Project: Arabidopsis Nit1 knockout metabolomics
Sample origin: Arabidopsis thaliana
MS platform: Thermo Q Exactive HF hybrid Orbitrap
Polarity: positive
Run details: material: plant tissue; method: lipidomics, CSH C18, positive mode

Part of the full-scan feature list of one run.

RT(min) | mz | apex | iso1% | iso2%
8.71 | 191.107 | 1.3e6 | 12 | -
8.71 | 205.123 | 6.3e5 | - | -
8.71 | 533.437 | 5.8e5 | 38 | -
8.71 | 192.163 | 5.7e5 | 13 | -
8.71 | 789.595 | 1.7e6 | 57 | -
8.73 | 920.313 | 1.1e6 | - | -
8.73 | 921.314 | 1.1e6 | - | -
8.73 | 749.623 | 6.7e5 | - | -
8.73 | 295.227 | 6.2e5 | 28 | -
8.73 | 393.291 | 5.1e5 | - | -
8.73 | 279.142 | 5.1e5 | - | -
8.74 | 922.312 | 1.1e6 | 48 | 23
8.74 | 880.629 | 7.0e5 | - | -
8.75 | 619.619 | 3.9e6 | 51 | 12
8.75 | 636.646 | 1.5e6 | 46 | 12
8.75 | 171.149 | 5.4e5 | - | -
8.76 | 367.336 | 9.4e5 | 29 | -
8.76 | 704.636 | 6.4e5 | - | -
8.77 | 675.586 | 7.7e5 | - | -
8.77 | 639.513 | 7.5e5 | 50 | -
8.77 | 409.384 | 7.9e5 | 35 | -
8.77 | 634.557 | 5.9e5 | 48 | -
8.78 | 862.618 | 7.5e5 | 67 | -
8.78 | 722.704 | 5.7e5 | 65 | -
8.79 | 216.923 | 5.6e5 | - | -
8.80 | 1016.848 | 1.3e6 | 64 | 24
8.80 | 840.710 | 8.8e5 | - | -
8.80 | 1021.802 | 7.1e5 | 74 | 30
8.81 | 543.494 | 5.7e5 | 52 | -
8.82 | 782.647 | 5.2e5 | 68 | -
8.84 | 214.102 | 1.3e6 | - | -
8.84 | 865.690 | 1.9e6 | - | -
8.84 | 263.820 | 1.8e6 | - | -
8.84 | 264.070 | 1.7e6 | 34 | -
8.84 | 263.570 | 1.7e6 | - | -
8.84 | 860.735 | 1.2e6 | 51 | -
8.84 | 263.829 | 1.0e6 | - | -
8.84 | 263.579 | 9.8e5 | - | -
8.84 | 1124.378 | 9.1e5 | - | -
8.84 | 1055.406 | 7.7e5 | - | -
8.84 | 1126.374 | 7.7e5 | 76 | 44
8.84 | 1040.275 | 7.2e5 | - | -
8.85 | 264.319 | 1.0e6 | 23 | -
8.85 | 1055.432 | 9.9e5 | 70 | 72
8.85 | 1039.277 | 6.8e5 | - | -
8.85 | 1109.311 | 4.9e5 | - | -
8.86 | 131.163 | 2.6e6 | - | -
8.87 | 1061.294 | 4.6e6 | 33 | 11
8.87 | 1055.167 | 1.1e6 | - | -
8.87 | 264.079 | 9.8e5 | - | -
8.87 | 1041.273 | 6.5e5 | 78 | -
8.87 | 264.328 | 5.5e5 | - | -
8.87 | 871.680 | 3.0e6 | 53 | 25
8.87 | 1082.312 | 2.1e6 | 81 | 55
8.87 | 1081.311 | 1.5e6 | - | -
8.87 | 1105.312 | 1.2e6 | 95 | 104
8.87 | 1125.379 | 7.3e5 | - | -
8.87 | 840.710 | 6.8e5 | 76 | -
8.88 | 132.139 | 5.7e5 | - | -
8.89 | 214.033 | 4.8e5 | - | -
8.90 | 599.504 | 1.2e6 | 48 | -
8.91 | 899.702 | 3.2e6 | 22 | -
8.91 | 920.772 | 2.7e6 | 56 | 24
8.91 | 962.819 | 1.6e6 | 69 | 21
8.91 | 397.384 | 1.3e6 | 28 | -
8.91 | 919.751 | 1.3e6 | - | -
8.91 | 708.630 | 1.0e6 | 38 | -
8.91 | 914.673 | 8.9e5 | 43 | 10
8.91 | 806.628 | 8.3e5 | 56 | -
8.91 | 223.181 | 6.4e5 | 21 | -
8.93 | 913.669 | 1.5e6 | - | -
8.93 | 279.153 | 8.5e5 | - | -
8.93 | 882.735 | 5.8e5 | 60 | -
8.93 | 764.636 | 5.7e5 | - | -
8.94 | 543.493 | 5.1e5 | 50 | -
8.96 | 704.635 | 2.1e6 | 57 | 15
8.96 | 614.589 | 7.7e5 | 49 | -
8.96 | 144.175 | 6.0e5 | - | -
8.96 | 504.515 | 5.4e5 | 33 | -
8.98 | 141.001 | 3.8e6 | - | -
8.99 | 901.742 | 4.9e5 | 72 | -
9.00 | 413.267 | 2.5e6 | - | -
9.00 | 611.557 | 7.6e5 | - | -
9.00 | 744.667 | 5.2e5 | - | -
9.00 | 150.027 | 2.9e6 | - | -
9.00 | 214.102 | 1.3e6 | - | -
9.00 | 214.074 | 6.2e5 | - | -
9.01 | 163.133 | 1.8e6 | - | -
9.02 | 684.631 | 7.9e5 | 42 | -
9.02 | 414.270 | 6.9e5 | - | -
9.02 | 918.756 | 6.2e5 | - | -
9.02 | 167.034 | 5.0e5 | - | -
9.03 | 1016.845 | 2.6e6 | 76 | 28
9.03 | 1021.800 | 1.4e6 | 86 | 32
9.03 | 209.081 | 1.3e6 | - | -
9.03 | 191.071 | 1.1e6 | - | -
9.07 | 756.703 | 1.1e6 | 56 | 9
9.08 | 686.646 | 1.9e6 | 47 | -
9.08 | 279.142 | 5.0e5 | - | -
9.08 | 413.378 | 4.9e5 | 34 | -
9.08 | 214.080 | 2.1e6 | - | -
9.09 | 854.725 | 8.3e5 | 73 | -
9.09 | 268.300 | 5.7e5 | - | -
9.09 | 880.740 | 5.6e5 | 61 | -
9.10 | 214.106 | 5.9e5 | - | -
9.10 | 689.665 | 5.1e5 | - | -
9.10 | 141.001 | 4.4e6 | - | -
9.10 | 214.102 | 1.3e6 | - | -
9.12 | 805.663 | 3.4e6 | 54 | 21
9.12 | 477.446 | 2.1e6 | 33 | -
9.12 | 688.661 | 1.0e6 | - | -
9.12 | 463.431 | 9.0e5 | 36 | -
9.12 | 257.227 | 8.8e5 | - | -
9.12 | 747.608 | 8.3e5 | 73 | -
9.12 | 1043.843 | 8.3e5 | 56 | -
9.12 | 177.164 | 8.2e5 | - | -
9.12 | 763.676 | 7.8e5 | 50 | -
9.12 | 529.478 | 6.7e5 | 42 | -
9.12 | 812.284 | 5.8e5 | - | -
9.12 | 1039.889 | 5.3e5 | - | -
9.13 | 395.368 | 1.9e6 | 24 | -
9.13 | 811.745 | 1.7e6 | - | -
9.13 | 217.195 | 1.7e6 | 16 | -
9.13 | 449.415 | 1.7e6 | 35 | -
9.13 | 191.180 | 1.4e6 | - | -
9.13 | 259.242 | 1.4e6 | - | -
9.13 | 812.761 | 1.2e6 | 57 | -
9.13 | 203.180 | 1.1e6 | - | -
9.13 | 160.023 | 7.3e5 | - | -
9.13 | 489.446 | 5.5e5 | - | -
9.13 | 517.478 | 5.4e5 | - | -
9.13 | 475.430 | 5.3e5 | - | -
9.13 | 557.509 | 5.3e5 | - | -
9.13 | 367.336 | 5.1e5 | - | -
9.13 | 147.117 | 4.8e5 | - | -
9.13 | 196.180 | 5.0e6 | 17 | -
9.13 | 196.186 | 3.4e6 | 17 | -
9.13 | 196.431 | 2.9e6 | - | -
9.13 | 409.384 | 2.3e6 | 33 | -
9.13 | 545.509 | 2.0e6 | 48 | 7
9.13 | 196.437 | 2.0e6 | - | -
9.13 | 327.305 | 1.7e6 | 24 | -
9.13 | 744.667 | 1.6e6 | 60 | 14
9.13 | 189.164 | 1.5e6 | - | -
9.13 | 847.648 | 1.5e6 | 58 | 41
9.13 | 149.133 | 1.3e6 | - | -
9.13 | 205.195 | 1.2e6 | - | -
9.13 | 613.572 | 8.5e5 | 53 | -
9.13 | 353.321 | 7.3e5 | - | -
9.13 | 382.356 | 5.9e5 | - | -
9.13 | 812.305 | 5.9e5 | - | -
9.13 | 325.289 | 5.6e5 | - | -
9.13 | 758.544 | 5.6e5 | - | -
9.13 | 423.399 | 5.4e5 | - | -
9.13 | 393.352 | 5.1e5 | - | -
9.13 | 491.462 | 5.0e5 | - | -
9.14 | 341.321 | 2.2e6 | 29 | -
9.14 | 381.352 | 1.3e6 | - | -
9.14 | 531.493 | 9.6e5 | 44 | -
9.14 | 163.148 | 8.3e5 | - | -
9.14 | 245.227 | 7.4e5 | 18 | -
9.14 | 741.618 | 7.2e5 | 53 | -
9.14 | 304.213 | 7.1e5 | - | -
9.14 | 135.117 | 6.9e5 | - | -
9.14 | 758.565 | 6.6e5 | - | -
9.14 | 271.242 | 6.6e5 | - | -
9.14 | 804.611 | 5.6e5 | - | -
9.14 | 299.274 | 5.2e5 | - | -
9.14 | 559.524 | 5.0e5 | - | -
9.15 | 599.556 | 9.5e5 | 51 | -
9.15 | 285.258 | 8.4e5 | - | -
9.15 | 231.211 | 7.2e5 | - | -
9.15 | 313.289 | 6.7e5 | - | -
9.15 | 355.337 | 6.1e5 | - | -
9.15 | 339.305 | 5.3e5 | - | -
9.15 | 785.651 | 1.5e6 | 35 | -
9.15 | 752.706 | 1.4e6 | - | -
9.15 | 273.258 | 1.3e6 | - | -
9.15 | 667.619 | 1.1e6 | 64 | -
9.15 | 421.384 | 8.8e5 | 39 | -
9.15 | 439.394 | 6.8e5 | - | -
9.15 | 666.619 | 5.4e5 | - | -
9.15 | 543.493 | 5.1e5 | - | -
9.16 | 995.332 | 1.7e6 | 79 | 44
9.16 | 994.331 | 1.7e6 | - | -
9.17 | 550.593 | 9.9e5 | 47 | -
9.17 | 268.300 | 7.1e5 | - | -
9.17 | 1038.887 | 5.7e5 | - | -
9.18 | 864.633 | 8.1e5 | 61 | -
9.19 | 214.106 | 5.0e5 | - | -
9.20 | 842.725 | 9.8e5 | 68 | 21
9.21 | 214.080 | 1.4e6 | - | -
9.23 | 413.267 | 3.0e6 | 26 | -
9.23 | 654.620 | 2.3e6 | 44 | 11
9.23 | 324.217 | 2.1e6 | 20 | -
9.23 | 209.081 | 1.2e6 | - | -
9.23 | 787.674 | 8.2e5 | 65 | -
9.23 | 703.623 | 7.6e5 | - | -
9.23 | 216.923 | 6.4e5 | - | -
9.23 | 436.343 | 5.8e5 | - | -
9.23 | 698.667 | 5.3e5 | 72 | -
9.24 | 782.718 | 4.2e6 | 61 | -
9.24 | 1156.332 | 1.9e6 | 100 | 77
9.24 | 1155.327 | 1.5e6 | - | -
9.25 | 1130.505 | 5.0e5 | - | -
9.25 | 1113.291 | 7.5e5 | - | -
9.25 | 1198.395 | 6.9e5 | 99 | -
9.25 | 765.693 | 5.2e5 | - | -
9.26 | 125.699 | 4.5e6 | - | -
9.26 | 125.591 | 2.7e6 | - | -
9.26 | 125.480 | 2.6e6 | 30 | -
9.26 | 125.810 | 2.5e6 | - | -
9.26 | 125.369 | 2.3e6 | - | -
9.26 | 282.324 | 2.1e6 | - | -
9.26 | 282.574 | 2.1e6 | 40 | -
9.26 | 282.074 | 1.8e6 | - | -
9.26 | 1129.464 | 1.4e6 | 106 | 66
9.26 | 282.824 | 1.3e6 | 26 | -
9.26 | 282.584 | 1.2e6 | - | -
9.26 | 1129.171 | 1.1e6 | 97 | 66
9.26 | 282.334 | 1.1e6 | - | -
9.26 | 282.084 | 1.1e6 | - | -
9.26 | 1179.328 | 1.0e6 | 116 | -
9.26 | 1114.292 | 8.8e5 | 80 | 61
9.26 | 1159.335 | 7.8e5 | 95 | 22
9.26 | 282.833 | 7.6e5 | 28 | -
9.26 | 1008.839 | 5.6e5 | - | -
9.26 | 126.032 | 4.9e5 | - | -
9.28 | 667.546 | 6.0e5 | - | -
9.28 | 557.436 | 5.5e5 | - | -
9.29 | 191.659 | 5.2e6 | 16 | -
9.29 | 191.665 | 3.2e6 | 14 | -
9.29 | 191.910 | 3.2e6 | - | -
9.29 | 787.581 | 2.1e6 | 63 | 31
9.29 | 191.916 | 1.9e6 | - | -
9.29 | 151.076 | 1.7e6 | - | -
9.29 | 829.566 | 1.2e6 | 56 | -
9.29 | 794.682 | 9.7e5 | 60 | -
9.29 | 599.484 | 6.6e5 | - | -
9.29 | 793.663 | 6.4e5 | - | -
9.29 | 463.358 | 6.4e5 | - | -
9.29 | 531.421 | 6.1e5 | - | -
9.29 | 741.357 | 6.1e5 | - | -
9.29 | 793.265 | 5.9e5 | - | -
9.29 | 1009.842 | 5.7e5 | - | -
9.29 | 353.248 | 5.3e5 | - | -
9.29 | 273.258 | 5.1e5 | - | -
9.29 | 489.374 | 5.0e5 | - | -
9.29 | 395.295 | 4.9e5 | - | -
9.29 | 421.311 | 4.9e5 | - | -
9.30 | 922.788 | 7.9e5 | 72 | -
9.31 | 874.699 | 3.4e6 | 32 | -
9.31 | 964.838 | 1.2e6 | - | -
9.31 | 965.840 | 1.2e6 | 28 | -
9.31 | 938.820 | 9.3e5 | 74 | -
9.31 | 915.686 | 8.8e5 | 69 | -
9.31 | 679.619 | 6.5e5 | 61 | -
9.31 | 304.210 | 6.5e5 | - | -
9.33 | 141.001 | 4.3e6 | - | -
9.33 | 214.102 | 1.2e6 | - | -
9.34 | 786.750 | 7.9e5 | 52 | -
9.34 | 889.669 | 5.0e5 | 79 | 21
9.35 | 880.720 | 2.0e6 | 72 | 22
9.35 | 543.493 | 6.8e5 | 49 | -
9.35 | 863.692 | 4.9e5 | 61 | -
9.37 | 885.675 | 6.2e5 | 53 | -
9.38 | 706.651 | 1.7e6 | 55 | 17
9.39 | 920.773 | 1.2e6 | 77 | -
9.39 | 226.952 | 8.8e5 | - | -
9.39 | 925.728 | 7.0e5 | 71 | 26
9.39 | 999.816 | 5.5e5 | 62 | -
9.39 | 317.115 | 5.5e5 | - | -
9.41 | 324.217 | 1.9e6 | 23 | -
9.41 | 994.861 | 6.9e5 | 67 | 32
9.42 | 163.133 | 1.7e6 | - | -
9.42 | 150.027 | 3.4e6 | 4 | -
9.42 | 216.923 | 7.7e5 | - | -
9.42 | 214.074 | 7.6e5 | - | -
9.45 | 302.145 | 2.2e6 | 14 | -
9.45 | 543.493 | 5.9e5 | 49 | -
9.46 | 861.695 | 5.4e5 | 68 | 24
9.46 | 323.197 | 5.2e5 | - | -
9.47 | 413.267 | 3.4e6 | 29 | -
9.47 | 160.076 | 1.2e6 | - | -
9.47 | 856.741 | 7.7e5 | 72 | -
9.48 | 141.001 | 4.4e6 | - | -
9.51 | 788.897 | 6.6e5 | 74 | -
9.51 | 890.051 | 6.4e5 | 48 | -
9.54 | 687.682 | 4.2e6 | 53 | 14
9.54 | 727.674 | 3.6e6 | 63 | 15
9.54 | 704.709 | 1.6e6 | 61 | 21
9.54 | 889.549 | 7.7e5 | 85 | -
9.54 | 214.102 | 1.4e6 | - | -
9.55 | 214.106 | 6.9e5 | - | -
9.56 | 1070.351 | 2.1e6 | 62 | 35
9.56 | 1069.352 | 2.0e6 | - | -
9.56 | 1068.351 | 1.8e6 | - | -
9.56 | 896.789 | 9.0e5 | 83 | 27
9.56 | 981.808 | 6.7e5 | 77 | 27
9.56 | 964.850 | 5.3e5 | - | -
9.56 | 532.546 | 5.1e5 | 38 | -
9.56 | 369.352 | 5.1e5 | 30 | -
9.57 | 1016.845 | 4.7e6 | 82 | 31
9.57 | 679.619 | 1.0e6 | - | -
9.57 | 780.667 | 5.5e5 | 70 | -
9.59 | 1021.800 | 2.3e6 | 70 | 27
9.59 | 749.624 | 6.3e5 | 59 | 20
9.61 | 772.698 | 1.4e6 | 61 | 17
9.61 | 676.604 | 1.4e6 | 43 | 14
9.61 | 681.560 | 1.3e6 | 61 | 17
9.61 | 381.352 | 9.9e5 | 34 | -
9.61 | 477.446 | 9.6e5 | 39 | -
9.61 | 969.805 | 5.4e5 | 84 | 30
9.62 | 133.590 | 1.1e6 | 28 | -
9.62 | 133.701 | 7.9e5 | 19 | -
9.62 | 133.812 | 5.8e5 | - | -
9.64 | 844.741 | 1.1e6 | 60 | 17
9.64 | 812.639 | 6.7e5 | 58 | 20
9.64 | 795.612 | 6.2e5 | 58 | 23
9.64 | 849.696 | 5.3e5 | 55 | 27
9.65 | 150.027 | 3.1e6 | - | -
9.67 | 658.615 | 5.4e5 | 41 | -
9.68 | 163.133 | 1.8e6 | - | -
9.69 | 901.727 | 4.2e6 | 67 | 23
9.69 | 1036.871 | 4.9e5 | 78 | -
9.69 | 994.861 | 1.8e6 | 72 | 31
9.69 | 940.835 | 9.4e5 | 62 | 24
9.70 | 891.686 | 1.1e6 | 55 | 27
9.70 | 964.850 | 6.1e5 | 75 | 76
9.70 | 611.557 | 5.3e5 | 56 | -
9.71 | 679.619 | 1.1e6 | 52 | -
9.71 | 999.816 | 9.4e5 | 80 | 35
9.74 | 150.027 | 3.2e6 | - | -
9.74 | 726.699 | 9.7e5 | 47 | 14
9.74 | 731.654 | 9.1e5 | 54 | 16
9.76 | 922.788 | 1.5e6 | 72 | -
9.78 | 927.743 | 7.2e5 | - | -
9.79 | 144.175 | 6.7e5 | 12 | -
9.80 | 209.081 | 1.6e6 | 10 | -
9.80 | 191.071 | 1.1e6 | 17 | -
9.80 | 167.034 | 5.6e5 | - | -
9.82 | 966.827 | 5.8e5 | 74 | 22
9.84 | 163.133 | 1.9e6 | - | -
9.85 | 834.787 | 5.2e5 | 64 | 31
9.85 | 857.753 | 2.1e6 | 85 | 43
9.85 | 817.760 | 1.5e6 | 63 | 19
9.85 | 673.593 | 8.4e5 | 53 | 20
9.86 | 682.651 | 3.2e6 | 51 | 13
9.86 | 687.607 | 1.2e6 | 57 | -
9.88 | 817.686 | 7.9e5 | 61 | 31
9.89 | 812.730 | 3.0e6 | 58 | 19
9.89 | 545.509 | 1.3e6 | 44 | -
9.89 | 711.549 | 6.0e5 | 51 | -
9.89 | 411.786 | 5.1e5 | 43 | -
9.90 | 1142.370 | 1.9e6 | 91 | 91
9.90 | 297.258 | 1.5e6 | 22 | -
9.90 | 257.227 | 5.7e5 | - | -
9.90 | 669.560 | 5.3e5 | 60 | -
9.91 | 664.604 | 1.3e6 | 47 | -
9.91 | 214.106 | 6.7e5 | - | -
9.91 | 424.794 | 6.4e5 | 39 | -
9.93 | 203.180 | 1.4e6 | 15 | -
9.93 | 369.352 | 9.1e5 | 35 | -
9.93 | 884.771 | 5.1e5 | 58 | -
9.94 | 191.180 | 9.9e5 | 9 | -
9.94 | 217.195 | 4.8e5 | - | -
9.95 | 725.564 | 6.7e5 | 53 | -
9.96 | 214.101 | 1.2e6 | - | -
9.99 | 477.446 | 8.0e5 | - | -
9.99 | 779.669 | 5.3e5 | 57 | -
10.00 | 774.714 | 1.2e6 | 56 | 21
10.00 | 817.685 | 8.1e5 | 71 | 18
10.00 | 130.162 | 5.0e5 | - | -
10.01 | 545.509 | 3.3e6 | 50 | 10
10.01 | 812.730 | 6.4e5 | 55 | -
10.02 | 414.270 | 6.6e5 | 10 | -
10.04 | 150.027 | 3.3e6 | - | -
10.04 | 131.163 | 2.6e6 | - | -
10.04 | 893.702 | 6.8e5 | 44 | 23
10.05 | 851.711 | 2.2e6 | 61 | 16
10.05 | 381.352 | 7.2e5 | 31 | -
10.05 | 942.851 | 5.4e5 | 73 | -
10.08 | 709.591 | 3.7e6 | 48 | 13
10.08 | 900.796 | 1.2e6 | - | -
10.08 | 839.670 | 1.0e6 | 58 | 25
10.09 | 670.651 | 1.5e6 | - | -
10.09 | 687.609 | 5.8e5 | - | -
10.11 | 1014.829 | 5.1e6 | 80 | -
10.11 | 747.609 | 1.1e6 | 60 | -
10.11 | 671.654 | 8.7e5 | - | -
10.11 | 341.321 | 5.1e5 | 19 | -
10.12 | 203.180 | 8.1e5 | 12 | -
10.12 | 299.274 | 7.7e5 | - | -
10.13 | 1019.784 | 1.6e6 | - | -
10.13 | 1016.837 | 1.5e6 | - | -
10.13 | 1021.791 | 5.9e5 | - | -
10.13 | 690.620 | 5.8e5 | 35 | -
10.13 | 721.660 | 5.2e5 | - | -
10.14 | 1022.892 | 1.5e6 | 77 | 32
10.14 | 924.803 | 1.4e6 | 64 | 27
